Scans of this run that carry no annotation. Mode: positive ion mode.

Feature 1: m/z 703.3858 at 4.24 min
147.0834(187)
162.9960(190)
182.0838(187)
186.1675(229)
187.1085(1000)
199.1475(190)
201.1160(187)
203.1046(239)
204.1039(202)
217.1481(260)
219.0740(220)
229.1540(232)
231.0977(187)
233.1328(211)
239.0583(193)
245.0954(208)
297.1535(333)
328.0624(214)
380.9792(193)
383.2294(275)
387.1147(211)
387.1852(345)
456.2541(199)
488.2429(199)
506.2432(199)
512.1418(190)
517.4323(199)
557.7587(193)
558.2846(196)
559.2420(193)
572.2454(303)
579.2426(187)
642.8398(199)
652.4058(205)
655.2471(193)
675.3972(196)

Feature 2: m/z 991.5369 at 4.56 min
121.0959(27)
126.0209(66)
181.1220(32)
199.1403(29)
228.1336(31)
280.7332(29)
319.2401(31)
331.4048(28)
335.2346(28)
353.2545(79)
356.4392(37)
357.2090(28)
409.7933(31)
415.9003(30)
450.2618(40)
460.2483(79)
461.2551(58)
462.2659(44)
462.3201(56)
468.2621(31)
478.2615(166)
479.2653(126)
480.2755(92)
496.0925(35)
496.2719(1000)
496.3444(60)
496.8136(41)
497.2741(415)
498.2808(260)
499.2935(98)
500.2763(36)
591.3469(28)
606.2949(38)
868.5402(34)
927.4509(33)
991.5276(37)

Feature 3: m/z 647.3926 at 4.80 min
129.0968(110)
132.1013(201)
149.1010(119)
197.1246(127)
198.0327(116)
199.1756(119)
209.1329(118)
210.0365(107)
210.0567(110)
213.1653(103)
227.1440(114)
241.1560(103)
270.1176(110)
274.1248(132)
298.2100(116)
301.1798(110)
309.2540(109)
310.2021(116)
319.2427(152)
337.2503(369)
338.2563(190)
344.1438(107)
344.1880(121)
352.1532(109)
381.1889(105)
382.1754(121)
453.2877(118)
462.2675(1000)
463.2683(383)
464.2597(174)
480.2817(118)
499.2934(156)
554.2443(231)
555.2536(184)
558.2990(107)
572.3331(127)

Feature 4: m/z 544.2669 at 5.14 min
84.0829(114)
105.0722(85)
131.8717(115)
137.1510(104)
149.1351(84)
156.0296(87)
164.1173(95)
169.0974(125)
173.1278(84)
178.0641(117)
184.0717(95)
219.1037(88)
230.0927(84)
235.1010(106)
239.8460(85)
298.1690(103)
316.1332(132)
342.0453(103)
345.1515(88)
360.1311(101)
361.1841(104)
362.8217(95)
381.2823(107)
395.4779(109)
416.6552(110)
444.3224(90)
461.3094(104)
462.3303(98)
464.2804(158)
474.1808(87)
513.7451(91)
526.2559(90)
527.1455(91)
527.3007(103)
542.2465(114)
544.2662(1000)

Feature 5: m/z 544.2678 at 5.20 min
126.0277(86)
131.0829(87)
145.0976(124)
157.0993(94)
160.1181(89)
162.1340(87)
166.0812(114)
175.1159(84)
183.1192(114)
198.1221(94)
225.1560(90)
228.1216(102)
251.1699(86)
253.1871(106)
254.1210(108)
279.2065(102)
283.2432(95)
287.2026(83)
295.2360(117)
299.2405(90)
302.1153(83)
305.2240(109)
306.2374(94)
351.2566(100)
382.2001(105)
413.3018(119)
461.3173(90)
464.2827(83)
465.3651(87)
507.3351(127)
518.2057(92)
526.2574(108)
536.2249(90)
538.8611(86)
542.2552(146)
544.2680(1000)

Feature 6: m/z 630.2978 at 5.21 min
79.0211(168)
102.0580(161)
110.0757(170)
128.0757(180)
137.0788(140)
151.0663(125)
183.1154(142)
187.1454(125)
215.1318(132)
225.1261(168)
228.1819(135)
240.1323(135)
255.1458(125)
316.1578(130)
325.7731(151)
355.3070(140)
362.1668(132)
368.1877(173)
391.8619(166)
397.2159(149)
412.1552(137)
417.3451(194)
460.1741(142)
464.2801(232)
465.2848(163)
494.7434(137)
504.4829(166)
509.0293(128)
520.2512(135)
537.2385(144)
538.1834(132)
538.2504(1000)
539.2491(300)
556.2585(475)
557.2682(161)
557.3131(189)

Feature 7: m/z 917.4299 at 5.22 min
124.9967(611)
144.9888(722)
149.0719(972)
159.1212(611)
173.0911(653)
215.1349(806)
234.1079(611)
284.3420(639)
288.7535(875)
294.1800(583)
327.1703(889)
348.7652(694)
418.2593(611)
490.2834(639)
522.2776(583)
522.3367(750)
529.2102(583)
544.2700(722)
608.3186(694)
609.7167(597)
654.1591(611)
671.1629(875)
688.3798(736)
693.2963(792)
693.3381(764)
700.2120(764)
725.2545(847)
746.3425(1000)
749.3487(847)
827.4381(833)
846.0857(611)
862.9194(819)
866.4617(833)
868.9680(792)
899.4377(694)
914.2413(903)

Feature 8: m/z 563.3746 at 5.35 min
86.0963(195)
134.1044(103)
155.0877(93)
164.9383(87)
175.1503(95)
201.1078(83)
227.1801(83)
233.1968(93)
268.1091(95)
270.1995(95)
271.0530(88)
276.0768(103)
279.0607(80)
282.2010(96)
285.2949(85)
302.2227(118)
327.2675(93)
352.1779(98)
363.4316(116)
363.7386(102)
365.0858(96)
370.9661(96)
412.2079(83)
414.2283(83)
422.2286(108)
435.6786(95)
449.0024(82)
483.6992(96)
493.3033(113)
497.2273(93)
509.1641(91)
528.3237(80)
538.3820(80)
560.2639(82)
561.2601(165)
563.3777(1000)

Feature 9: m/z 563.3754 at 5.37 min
107.0889(144)
110.0674(146)
114.0083(152)
115.0869(178)
120.0789(107)
143.1207(103)
149.0186(109)
155.0008(103)
156.9845(123)
167.0743(140)
192.0999(107)
197.0131(146)
197.1275(99)
240.1416(113)
251.1387(115)
308.9327(97)
312.1765(101)
316.1262(117)
317.1201(117)
325.1349(93)
332.9813(117)
340.7267(138)
350.8883(115)
353.2605(140)
385.1426(109)
404.2436(103)
438.9918(111)
452.2263(123)
485.7737(101)
487.3391(107)
503.1714(93)
517.2656(115)
543.2869(99)
547.3494(99)
559.9163(95)
563.3798(1000)

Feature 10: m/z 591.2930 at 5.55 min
85.0278(130)
86.0316(110)
105.0313(108)
110.0714(132)
142.9375(123)
155.0699(125)
159.0985(130)
167.0972(123)
173.1302(108)
175.1290(152)
207.0252(105)
208.1393(97)
261.1242(110)
267.2176(114)
277.0086(99)
279.0305(114)
280.0541(105)
320.1570(141)
337.2019(125)
354.1797(112)
359.2670(127)
359.3763(112)
385.2552(101)
395.3374(99)
397.3265(92)
421.3340(134)
447.1588(105)
461.0739(119)
471.3589(209)
493.1481(132)
528.2270(149)
568.2341(99)
571.3801(99)
572.2537(125)
588.2958(158)
591.2985(1000)

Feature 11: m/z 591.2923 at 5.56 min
84.0811(142)
86.1036(119)
91.0554(144)
98.0437(119)
110.0702(142)
115.0720(131)
117.0722(160)
129.1015(144)
134.0630(115)
142.9387(194)
179.0602(131)
185.1574(126)
187.1481(131)
213.1392(137)
214.1591(113)
258.1361(124)
258.2415(108)
268.2327(151)
287.0906(108)
330.1939(113)
374.6583(110)
395.3206(203)
403.2089(167)
410.2365(158)
429.1885(142)
469.2502(146)
471.3453(160)
481.9605(128)
502.8947(108)
529.2864(135)
544.8771(115)
571.2714(128)
583.1247(126)
586.6004(140)
588.2867(119)
591.2963(1000)

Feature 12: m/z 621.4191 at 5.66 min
100.0458(151)
110.0683(100)
129.0705(92)
132.0018(102)
136.9276(83)
163.1433(97)
173.1173(98)
187.1481(85)
199.1785(141)
201.1161(115)
218.2012(98)
226.1222(78)
231.0163(97)
231.0797(120)
240.1354(114)
247.1570(81)
279.1337(119)
295.0774(80)
296.2430(81)
323.1664(78)
326.0459(88)
391.2326(102)
406.1841(90)
412.2158(83)
433.5318(93)
443.2385(86)
473.0732(110)
486.2117(78)
491.3052(83)
525.2347(81)
538.2343(90)
562.6947(90)
566.1328(85)
597.1527(97)
608.3481(83)
621.4177(1000)

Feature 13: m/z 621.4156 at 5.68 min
157.0589(87)
158.9229(92)
161.1308(102)
167.0149(87)
173.1249(104)
174.0992(112)
187.1478(109)
203.1138(134)
225.1379(112)
232.0897(121)
253.1394(110)
269.1250(92)
281.1595(115)
287.2451(98)
299.9904(129)
335.1715(88)
368.9389(87)
387.1848(97)
395.2962(85)
411.3680(104)
423.3600(90)
426.2320(127)
430.2139(90)
441.3305(98)
447.1921(90)
448.1679(95)
449.6589(85)
471.1330(100)
499.9827(117)
504.2857(102)
507.2989(90)
515.1869(121)
537.3113(95)
544.0645(102)
607.2836(104)
621.4151(1000)

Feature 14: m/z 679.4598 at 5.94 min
112.0848(101)
153.0369(111)
165.0990(87)
169.0920(111)
179.1770(78)
188.9142(85)
201.0765(120)
201.1103(107)
242.0766(85)
246.9880(85)
255.8764(87)
291.1735(89)
305.1218(114)
311.0146(87)
328.1379(112)
335.1936(100)
338.2467(107)
344.0145(103)
364.2426(80)
399.2308(109)
410.2200(136)
411.4167(98)
424.2360(116)
424.8872(80)
440.7339(78)
448.2398(91)
458.8358(80)
482.6979(138)
484.9366(83)
514.8218(98)
536.7958(87)
550.8974(107)
557.5755(98)
560.2711(85)
585.2670(101)
679.4561(1000)

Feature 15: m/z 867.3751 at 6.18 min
129.0993(27)
159.0888(25)
167.0771(24)
176.0751(27)
181.1011(26)
200.1056(23)
203.1045(25)
230.0567(23)
248.9543(23)
260.2069(28)
281.0237(24)
332.1478(33)
374.2010(26)
377.0018(24)
381.4263(32)
403.6805(23)
429.1479(30)
437.1892(36)
439.9756(24)
444.2515(25)
447.8074(27)
453.1679(1000)
454.1712(209)
454.2765(32)
455.1720(101)
456.1659(30)
463.0833(28)
477.1640(24)
490.3061(26)
541.3153(24)
639.0214(25)
716.9123(24)
739.9221(23)
779.4440(25)
817.1787(23)
830.4955(23)

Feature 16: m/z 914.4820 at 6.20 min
93.0697(55)
119.0877(112)
129.0518(58)
175.1294(51)
187.0096(58)
193.1208(64)
201.1192(72)
217.0987(54)
227.9059(54)
231.9843(51)
242.0771(59)
248.1520(62)
291.9445(53)
296.0859(54)
314.8940(52)
356.8941(62)
359.2594(1000)
360.2659(144)
371.1808(55)
373.2364(64)
437.1897(160)
441.3985(84)
447.0924(75)
480.7181(71)
496.3415(76)
497.3606(53)
499.2820(67)
500.2804(282)
501.2833(90)
503.3366(54)
522.2964(68)
540.3351(60)
614.3351(68)
646.3466(54)
723.5325(52)
874.4741(52)

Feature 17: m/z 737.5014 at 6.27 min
123.1192(283)
146.9824(112)
174.1285(117)
212.1162(110)
245.0055(126)
245.1176(146)
258.1491(117)
268.1222(112)
277.2077(103)
339.2534(99)
343.0535(99)
362.6629(117)
416.0024(103)
417.0085(106)
426.9844(124)
437.1907(169)
438.1958(117)
459.2625(144)
477.1725(126)
504.1709(117)
509.1465(108)
511.0815(130)
521.9329(108)
528.7124(148)
543.3289(144)
544.2931(153)
588.8611(157)
595.0954(108)
630.1628(135)
630.3724(133)
663.9681(112)
670.9010(119)
670.9680(135)
676.3130(103)
722.4314(108)
737.5067(1000)

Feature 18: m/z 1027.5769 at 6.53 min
144.1473(148)
184.0736(1000)
185.0767(130)
269.2817(115)
311.3337(126)
361.2720(368)
362.2791(204)
385.2713(718)
386.2753(255)
429.4105(128)
478.2935(135)
482.3219(398)
483.3209(191)
502.2900(359)
503.2963(207)
503.3288(145)
520.3380(423)
520.4388(126)
521.3394(427)
522.3442(157)
524.2719(179)
526.2919(713)
527.2941(253)
528.2935(153)
542.3126(233)
544.3384(806)
545.3433(964)
546.3442(428)
547.3502(214)
548.2725(201)
548.3748(148)
549.2698(125)
566.3182(118)
568.3390(115)
590.3224(111)
1025.6525(165)

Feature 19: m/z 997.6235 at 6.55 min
70.9725(19)
161.8052(18)
183.8583(18)
184.0721(173)
185.0798(44)
214.2315(20)
267.9328(16)
366.4347(19)
385.2732(53)
403.3001(17)
447.2552(17)
478.2894(76)
479.3102(18)
492.8301(16)
495.3303(16)
495.4018(20)
500.2676(33)
502.2990(40)
505.8538(18)
520.0125(17)
520.3385(1000)
521.3416(292)
521.4613(17)
522.2755(22)
522.3460(58)
523.2576(29)
524.2728(87)
525.2886(24)
526.2928(51)
541.2999(18)
544.3340(25)
545.3357(18)
548.2713(23)
568.3444(23)
637.1968(19)
975.6434(18)

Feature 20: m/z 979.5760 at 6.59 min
104.1045(78)
137.1300(121)
184.0726(99)
184.1147(86)
188.1092(91)
269.2250(86)
337.2752(114)
338.3127(103)
361.1574(99)
361.2703(330)
362.2752(96)
363.2760(98)
379.0612(89)
385.2867(81)
417.2111(99)
446.1425(91)
447.2558(98)
460.2853(98)
478.1886(78)
478.2923(871)
479.2873(215)
480.2208(79)
484.2794(242)
485.3003(146)
502.2911(1000)
502.3539(96)
503.1978(96)
503.6705(86)
504.2967(136)
520.3359(209)
542.3267(147)
545.3393(146)
565.2343(79)
567.3724(79)
899.5449(98)
947.4449(89)

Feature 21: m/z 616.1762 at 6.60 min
86.0981(143)
104.1045(139)
109.1018(128)
170.0836(111)
183.1073(124)
240.0552(122)
242.9343(97)
243.1884(111)
285.1235(90)
294.0811(97)
314.2661(147)
379.1038(170)
421.4730(128)
431.6588(101)
437.2357(116)
460.1400(92)
473.1984(149)
487.2685(126)
497.2137(90)
498.1671(118)
499.1881(99)
502.2930(88)
532.0674(126)
555.1517(90)
556.2436(92)
557.1536(260)
558.1583(151)
558.2170(147)
559.1588(111)
563.1378(134)
601.1619(92)
603.3816(195)
613.3641(88)
614.1893(301)
614.2457(90)
616.1730(1000)

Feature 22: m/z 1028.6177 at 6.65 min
104.1059(102)
159.0962(52)
184.0757(115)
277.1414(59)
282.2745(50)
307.2788(55)
313.2747(132)
314.3016(56)
337.2644(70)
362.2805(51)
438.7920(64)
477.2331(57)
502.2800(51)
502.3200(121)
505.3095(67)
512.6734(56)
518.3182(58)
519.7325(69)
520.3387(1000)
521.3447(272)
521.4687(62)
522.3452(59)
524.2651(52)
526.2899(50)
527.2906(75)
530.3452(52)
531.3186(60)
534.2895(67)
542.3120(64)
544.3375(99)
548.2606(52)
567.3314(51)
571.3502(82)
578.2677(62)
590.3050(73)
592.3004(50)

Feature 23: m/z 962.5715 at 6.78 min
104.1068(63)
119.8805(68)
155.0105(61)
164.1603(61)
184.0742(115)
198.0542(119)
200.1389(61)
208.2023(65)
215.1053(72)
232.0383(58)
256.7324(109)
282.2781(76)
308.0279(62)
313.2736(365)
314.2747(118)
315.3062(76)
364.2882(68)
390.2380(55)
393.2356(71)
436.2763(176)
437.1355(58)
437.2910(93)
439.3035(83)
443.2998(60)
454.2923(1000)
455.3015(206)
459.2456(69)
470.3267(72)
496.3390(285)
508.3383(110)
510.3392(56)
518.3267(105)
519.3190(153)
519.4008(67)
520.3254(71)
586.2386(65)

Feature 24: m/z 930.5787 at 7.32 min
122.9714(117)
169.0250(109)
238.2293(111)
313.2661(89)
315.9811(105)
337.2715(89)
341.1046(128)
341.3039(1000)
342.3127(198)
342.3585(166)
343.3184(123)
462.3130(138)
464.3011(87)
464.8767(154)
471.2416(85)
473.1984(125)
474.2931(125)
478.2843(99)
480.3107(101)
481.2189(158)
482.3196(413)
483.2400(107)
483.3346(166)
484.3287(186)
488.2741(119)
526.3040(130)
546.3860(109)
546.7950(97)
548.2928(87)
558.3365(87)
577.2352(89)
611.2294(148)
632.1747(89)
685.4517(85)
756.2207(103)
841.2241(97)

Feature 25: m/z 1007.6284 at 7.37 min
88.0398(28)
98.9850(25)
184.0727(164)
184.1150(27)
309.2440(27)
310.3191(35)
341.3044(305)
341.3571(25)
342.3085(67)
343.3114(33)
411.2845(27)
412.7088(23)
421.2743(67)
422.2780(62)
464.3121(191)
465.2570(26)
465.3119(59)
477.6635(24)
482.1503(24)
482.3245(1000)
483.3251(392)
484.3283(37)
485.3243(25)
506.0251(26)
506.3113(27)
522.3691(25)
523.3573(33)
524.3708(346)
525.3078(24)
525.3726(111)
526.3071(48)
526.3639(27)
527.3157(29)
528.3272(41)
646.2425(24)
814.5215(33)

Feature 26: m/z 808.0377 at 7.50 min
104.1076(121)
105.1091(68)
184.0687(33)
251.0509(30)
281.0172(36)
388.3840(25)
424.5115(26)
436.0154(29)
456.3834(30)
487.2744(78)
487.4495(30)
488.2835(42)
518.7141(26)
522.3195(27)
524.3701(79)
525.3797(30)
543.3301(37)
545.9272(46)
546.3550(1000)
546.4413(76)
546.5498(25)
547.3563(404)
548.3608(90)
548.4615(30)
549.3837(30)
549.5188(27)
550.1154(27)
552.3229(35)
584.3505(25)
609.4725(25)
746.4200(36)
804.0208(28)
805.0269(26)
805.5157(51)
806.0569(26)
806.1528(25)

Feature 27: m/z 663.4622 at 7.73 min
86.0963(116)
95.0863(88)
105.1089(118)
169.0225(153)
191.0269(132)
258.1074(86)
263.1941(97)
264.9222(84)
271.2461(93)
297.9390(104)
307.2195(84)
323.2451(141)
326.0675(86)
328.2752(91)
338.2800(95)
355.2172(95)
360.9045(91)
365.1845(148)
366.2889(86)
441.2938(114)
460.5582(93)
469.1469(130)
477.2677(102)
487.2810(121)
491.0453(123)
495.1151(116)
505.3407(121)
545.3691(95)
546.3398(86)
549.9653(91)
550.9261(111)
552.2987(155)
554.3234(93)
566.8757(97)
661.4550(114)
663.4639(1000)

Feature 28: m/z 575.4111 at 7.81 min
53.9943(83)
86.0925(101)
104.1085(79)
120.0744(92)
140.0927(97)
163.0721(78)
184.0709(323)
184.1051(97)
185.0977(130)
192.8415(99)
249.0762(99)
250.1188(78)
287.0836(90)
299.6705(106)
303.1700(93)
315.1677(74)
319.2330(104)
321.2392(210)
325.2385(101)
343.1266(74)
351.2566(67)
373.2203(65)
389.2884(67)
399.1713(92)
403.2605(92)
404.1871(74)
445.5210(79)
456.2209(63)
493.2100(63)
503.2376(60)
513.3076(83)
518.3098(63)
558.3738(78)
573.5204(78)
573.7823(65)
575.4117(1000)

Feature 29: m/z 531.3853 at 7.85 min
95.0804(88)
98.9175(89)
121.1025(73)
143.0159(53)
147.0568(56)
155.0253(101)
164.9253(45)
164.9687(67)
166.1094(104)
184.0714(61)
211.0921(45)
223.9912(71)
237.1044(51)
242.9155(96)
261.2784(97)
263.1679(61)
269.0457(84)
283.0561(52)
326.1640(75)
328.2315(73)
330.1972(63)
341.3039(120)
385.1654(67)
406.0074(52)
417.3285(52)
439.0328(81)
454.2782(57)
475.3539(53)
480.3467(89)
491.5161(60)
505.5813(65)
515.3586(47)
522.7633(80)
528.3412(45)
529.3581(53)
531.3857(1000)

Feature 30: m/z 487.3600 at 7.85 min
112.9979(81)
116.9689(61)
117.0119(53)
132.1044(113)
133.0818(84)
160.9921(66)
162.9807(76)
169.0222(131)
271.1672(65)
303.0800(86)
311.1899(91)
325.9917(68)
331.1949(76)
333.1731(71)
341.2401(60)
371.1532(86)
372.2646(38)
401.1554(53)
406.1436(99)
412.2678(63)
427.2260(65)
449.1661(50)
462.2442(131)
480.3119(43)
487.3578(1000)

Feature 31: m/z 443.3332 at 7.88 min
93.0695(114)
107.0600(106)
112.9917(111)
113.0065(88)
121.1004(93)
123.0463(92)
134.9783(121)
142.9352(65)
149.1374(93)
155.0057(104)
165.0531(69)
182.0812(114)
183.8747(69)
187.0366(111)
195.1313(116)
200.1138(67)
204.0359(88)
222.9869(63)
240.1045(97)
240.2524(88)
257.0035(86)
277.1280(86)
298.0487(63)
300.2285(109)
308.8277(85)
315.2725(109)
323.1520(72)
326.3043(74)
327.1739(95)
329.1941(72)
399.2350(85)
404.9991(69)
426.2737(65)
434.4884(63)
441.2833(134)
443.3327(1000)

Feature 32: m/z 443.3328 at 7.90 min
98.9849(56)
108.0434(61)
117.0916(70)
155.0157(88)
183.0563(68)
219.1390(56)
229.2071(128)
242.1790(63)
258.2512(86)
265.1197(74)
271.2429(82)
285.0566(65)
285.1808(86)
312.1976(56)
313.2790(44)
320.1219(79)
322.1917(61)
327.1417(54)
329.2051(63)
336.2102(60)
337.2023(77)
399.2353(93)
413.2296(114)
440.7845(40)
441.3007(96)
443.3327(1000)

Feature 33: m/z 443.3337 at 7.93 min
95.0846(103)
111.9526(77)
123.1172(103)
147.1151(103)
149.0212(93)
156.0124(95)
175.9829(88)
187.1457(103)
190.9942(110)
209.1506(103)
211.0379(60)
211.1447(69)
218.0724(43)
219.0510(88)
231.8029(65)
243.1796(90)
243.7845(60)
270.1313(50)
313.2703(112)
314.2950(64)
333.1850(88)
345.8356(84)
350.8330(150)
352.2642(60)
353.2872(97)
355.2215(99)
398.7753(54)
400.2971(45)
401.3000(47)
441.3050(282)
441.4114(82)
443.3336(1000)

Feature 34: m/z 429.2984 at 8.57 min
79.0566(124)
90.0134(64)
93.0754(103)
101.0665(93)
103.0592(120)
120.0794(1000)
121.0832(102)
129.1038(59)
131.0513(119)
149.0672(71)
166.0837(154)
169.0227(83)
189.1661(117)
195.1733(90)
247.2323(93)
283.1237(81)
312.2998(59)
324.3257(144)
334.1289(78)
339.1877(56)
411.3612(95)
427.2558(58)
427.3118(92)
429.3027(153)

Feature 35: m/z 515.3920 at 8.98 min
111.0436(94)
115.0209(87)
126.0235(80)
140.1612(69)
146.9848(104)
167.0077(80)
169.0226(97)
181.1037(74)
186.9879(83)
189.1305(104)
201.1474(76)
213.1627(97)
221.0412(85)
230.2467(99)
242.1544(87)
258.1012(81)
288.0618(87)
298.2482(64)
299.2343(76)
349.9174(115)
368.6574(65)
386.1656(94)
399.2912(65)
412.1799(60)
422.1962(73)
436.1147(55)
445.9709(104)
457.0628(74)
459.8166(80)
470.3161(104)
473.2812(60)
475.2726(96)
498.4163(73)
511.0591(87)
513.3397(67)
515.3900(1000)

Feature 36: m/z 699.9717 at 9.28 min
54.8920(47)
104.1084(47)
138.8977(47)
150.8829(67)
151.1467(62)
157.1213(50)
166.1248(50)
175.1276(77)
175.1606(50)
176.1380(48)
184.0715(1000)
186.0698(49)
186.1159(70)
215.1403(67)
244.1688(74)
251.2675(43)
291.2277(43)
293.1509(57)
313.2799(49)
321.1929(44)
337.2675(52)
381.2887(48)
390.2773(47)
407.3664(45)
411.1868(49)
448.2860(48)
468.3157(62)
489.2931(48)
544.3522(50)
552.5269(44)
558.6978(56)
567.4003(46)
612.2368(51)
659.1198(50)
660.2686(51)
698.0300(55)

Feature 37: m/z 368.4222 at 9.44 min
94.9814(103)
119.0829(106)
126.8881(71)
161.0145(119)
164.9276(90)
203.1788(91)
207.1707(104)
231.0912(110)
264.2688(104)
267.2594(75)
268.2580(104)
278.1474(65)
292.2968(99)
316.1570(60)
324.0917(45)
324.3225(623)
325.0873(62)
325.3261(65)
325.7400(54)
349.1950(90)
368.4212(1000)

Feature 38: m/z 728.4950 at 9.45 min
87.0393(146)
117.0879(144)
133.0862(128)
175.1313(128)
184.0064(151)
184.0441(121)
184.0706(835)
184.9811(107)
185.0676(130)
186.1239(149)
203.1278(109)
206.1591(133)
233.1722(112)
244.1684(158)
249.2137(114)
251.1884(130)
273.2526(137)
274.1735(121)
302.6954(114)
313.2125(112)
338.2753(158)
351.2708(128)
401.7323(123)
405.9186(116)
461.2225(133)
531.3649(161)
554.7852(123)
648.0048(109)
667.4813(158)
685.4395(505)
686.4365(1000)
687.4394(260)
690.9725(161)
726.5627(195)
726.6826(126)
728.5001(128)

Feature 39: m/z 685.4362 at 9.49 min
87.0470(116)
117.0895(92)
120.0833(52)
157.1216(69)
177.1184(95)
184.0700(219)
184.8898(72)
186.0729(67)
226.9526(78)
243.0274(61)
249.1612(57)
279.1770(66)
283.3242(88)
333.1881(53)
336.9542(57)
346.3603(50)
348.1309(94)
373.2592(56)
397.3192(56)
397.8623(69)
399.2433(61)
425.3428(73)
426.2781(51)
427.3047(63)
478.2238(61)
497.2673(73)
505.3900(58)
551.3369(53)
563.0534(51)
589.4641(52)
593.7140(56)
596.3907(68)
664.4526(69)
674.5718(58)
683.5672(83)
685.4341(1000)

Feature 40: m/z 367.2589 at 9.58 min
109.0997(262)
121.0982(236)
124.9988(284)
159.0434(253)
163.1533(258)
172.9603(210)
184.0715(183)
184.1740(275)
184.8895(218)
188.1010(179)
197.0575(179)
204.0784(306)
243.1914(223)
264.2720(175)
321.3427(100)
324.3257(1000)
324.3715(157)
325.1525(135)
325.3284(183)
331.3289(140)
338.6636(240)
349.3220(170)
365.2411(214)

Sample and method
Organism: Mus musculus
MS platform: maXis
Sex: female
Genotype: germ free
Method: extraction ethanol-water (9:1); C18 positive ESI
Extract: ethanol-water (9:1)
Health: healthy
Study: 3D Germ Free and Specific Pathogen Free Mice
